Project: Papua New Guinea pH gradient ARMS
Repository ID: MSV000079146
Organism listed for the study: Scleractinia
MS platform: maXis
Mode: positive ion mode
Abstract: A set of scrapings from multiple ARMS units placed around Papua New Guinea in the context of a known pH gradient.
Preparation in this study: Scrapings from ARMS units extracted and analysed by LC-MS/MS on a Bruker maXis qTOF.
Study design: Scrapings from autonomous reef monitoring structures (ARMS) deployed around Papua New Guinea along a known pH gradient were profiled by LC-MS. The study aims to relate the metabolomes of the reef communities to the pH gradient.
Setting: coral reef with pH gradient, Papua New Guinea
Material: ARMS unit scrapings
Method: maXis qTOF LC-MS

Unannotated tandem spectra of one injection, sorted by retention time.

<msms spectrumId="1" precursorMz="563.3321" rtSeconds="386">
<ms2>
<pt mz="104.105" intensity="9213"/>
<pt mz="132.100" intensity="9999"/>
<pt mz="132.121" intensity="6628"/>
<pt mz="158.969" intensity="6404"/>
<pt mz="226.956" intensity="6628"/>
<pt mz="244.875" intensity="7752"/>
<pt mz="443.123" intensity="6066"/>
<pt mz="465.803" intensity="6404"/>
<pt mz="516.318" intensity="9552"/>
<pt mz="561.340" intensity="6295"/>
</ms2>
</msms>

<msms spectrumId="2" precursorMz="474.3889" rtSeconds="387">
<ms2>
<pt mz="107.082" intensity="1937"/>
<pt mz="144.100" intensity="2905"/>
<pt mz="173.075" intensity="4582"/>
<pt mz="189.170" intensity="2016"/>
<pt mz="236.147" intensity="9999"/>
<pt mz="238.149" intensity="2068"/>
<pt mz="305.208" intensity="2121"/>
<pt mz="318.876" intensity="1910"/>
<pt mz="320.000" intensity="1963"/>
<pt mz="406.163" intensity="2016"/>
</ms2>
</msms>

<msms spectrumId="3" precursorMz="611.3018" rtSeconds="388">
<ms2>
<pt mz="311.158" intensity="3179"/>
<pt mz="320.677" intensity="3179"/>
<pt mz="347.220" intensity="3640"/>
<pt mz="466.229" intensity="3764"/>
<pt mz="494.274" intensity="3097"/>
<pt mz="538.254" intensity="5062"/>
<pt mz="539.263" intensity="5817"/>
<pt mz="567.299" intensity="9999"/>
<pt mz="568.300" intensity="4686"/>
<pt mz="569.305" intensity="3851"/>
</ms2>
</msms>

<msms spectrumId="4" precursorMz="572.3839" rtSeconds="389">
<ms2>
<pt mz="104.106" intensity="2995"/>
<pt mz="184.070" intensity="9999"/>
<pt mz="185.073" intensity="1661"/>
<pt mz="209.009" intensity="1157"/>
<pt mz="258.158" intensity="945"/>
<pt mz="337.218" intensity="994"/>
<pt mz="418.187" intensity="1172"/>
<pt mz="467.312" intensity="1938"/>
<pt mz="470.327" intensity="1108"/>
<pt mz="511.287" intensity="1108"/>
</ms2>
</msms>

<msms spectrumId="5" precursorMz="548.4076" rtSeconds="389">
<ms2>
<pt mz="107.963" intensity="3651"/>
<pt mz="129.988" intensity="3257"/>
<pt mz="143.069" intensity="3932"/>
<pt mz="184.070" intensity="5896"/>
<pt mz="236.147" intensity="9999"/>
<pt mz="307.147" intensity="4043"/>
<pt mz="320.299" intensity="3425"/>
<pt mz="376.166" intensity="3425"/>
<pt mz="404.276" intensity="3370"/>
<pt mz="461.247" intensity="3257"/>
</ms2>
</msms>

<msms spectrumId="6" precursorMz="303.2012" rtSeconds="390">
<ms2>
<pt mz="93.069" intensity="1813"/>
<pt mz="95.089" intensity="1813"/>
<pt mz="131.093" intensity="2295"/>
<pt mz="136.924" intensity="1784"/>
<pt mz="139.074" intensity="1926"/>
<pt mz="146.104" intensity="1699"/>
<pt mz="167.068" intensity="4899"/>
<pt mz="182.090" intensity="9999"/>
<pt mz="184.067" intensity="2946"/>
<pt mz="184.124" intensity="1671"/>
</ms2>
</msms>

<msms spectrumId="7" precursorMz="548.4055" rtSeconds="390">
<ms2>
<pt mz="125.118" intensity="2469"/>
<pt mz="159.066" intensity="2510"/>
<pt mz="184.073" intensity="9999"/>
<pt mz="185.070" intensity="4252"/>
<pt mz="200.954" intensity="2307"/>
<pt mz="236.149" intensity="3360"/>
<pt mz="285.291" intensity="2429"/>
<pt mz="286.112" intensity="3117"/>
<pt mz="296.150" intensity="2388"/>
<pt mz="378.170" intensity="2388"/>
</ms2>
</msms>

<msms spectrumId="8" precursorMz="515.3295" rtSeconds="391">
<ms2>
<pt mz="107.970" intensity="8001"/>
<pt mz="170.939" intensity="8925"/>
<pt mz="177.175" intensity="9075"/>
<pt mz="185.041" intensity="9999"/>
<pt mz="220.107" intensity="8925"/>
<pt mz="399.247" intensity="8459"/>
<pt mz="441.240" intensity="8925"/>
<pt mz="476.334" intensity="8001"/>
<pt mz="512.406" intensity="8459"/>
<pt mz="513.292" intensity="9999"/>
</ms2>
</msms>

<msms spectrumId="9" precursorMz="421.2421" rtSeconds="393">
<ms2>
<pt mz="119.090" intensity="1836"/>
<pt mz="141.089" intensity="2301"/>
<pt mz="146.980" intensity="8080"/>
<pt mz="158.029" intensity="2082"/>
<pt mz="203.043" intensity="5234"/>
<pt mz="221.053" intensity="7367"/>
<pt mz="321.145" intensity="9999"/>
<pt mz="322.139" intensity="2384"/>
<pt mz="344.121" intensity="1999"/>
<pt mz="369.198" intensity="1781"/>
</ms2>
</msms>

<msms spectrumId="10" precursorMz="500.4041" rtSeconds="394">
<ms2>
<pt mz="141.052" intensity="4920"/>
<pt mz="144.102" intensity="4760"/>
<pt mz="234.130" intensity="4760"/>
<pt mz="236.162" intensity="5000"/>
<pt mz="388.246" intensity="9999"/>
<pt mz="389.244" intensity="9366"/>
<pt mz="406.842" intensity="5555"/>
<pt mz="411.303" intensity="5079"/>
<pt mz="431.243" intensity="5079"/>
<pt mz="455.266" intensity="5396"/>
</ms2>
</msms>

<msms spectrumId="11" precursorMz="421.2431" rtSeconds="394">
<ms2>
<pt mz="138.024" intensity="2082"/>
<pt mz="146.982" intensity="7680"/>
<pt mz="148.117" intensity="2082"/>
<pt mz="156.033" intensity="2491"/>
<pt mz="173.103" intensity="2524"/>
<pt mz="221.052" intensity="9999"/>
<pt mz="318.017" intensity="2218"/>
<pt mz="321.142" intensity="7338"/>
<pt mz="322.143" intensity="2320"/>
<pt mz="349.272" intensity="1980"/>
</ms2>
</msms>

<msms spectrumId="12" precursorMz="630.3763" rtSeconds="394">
<ms2>
<pt mz="256.961" intensity="9423"/>
<pt mz="272.112" intensity="7856"/>
<pt mz="288.906" intensity="7856"/>
<pt mz="306.245" intensity="9565"/>
<pt mz="321.269" intensity="8139"/>
<pt mz="347.214" intensity="8710"/>
<pt mz="357.168" intensity="9999"/>
<pt mz="572.340" intensity="7856"/>
<pt mz="627.281" intensity="8139"/>
<pt mz="628.294" intensity="9565"/>
</ms2>
</msms>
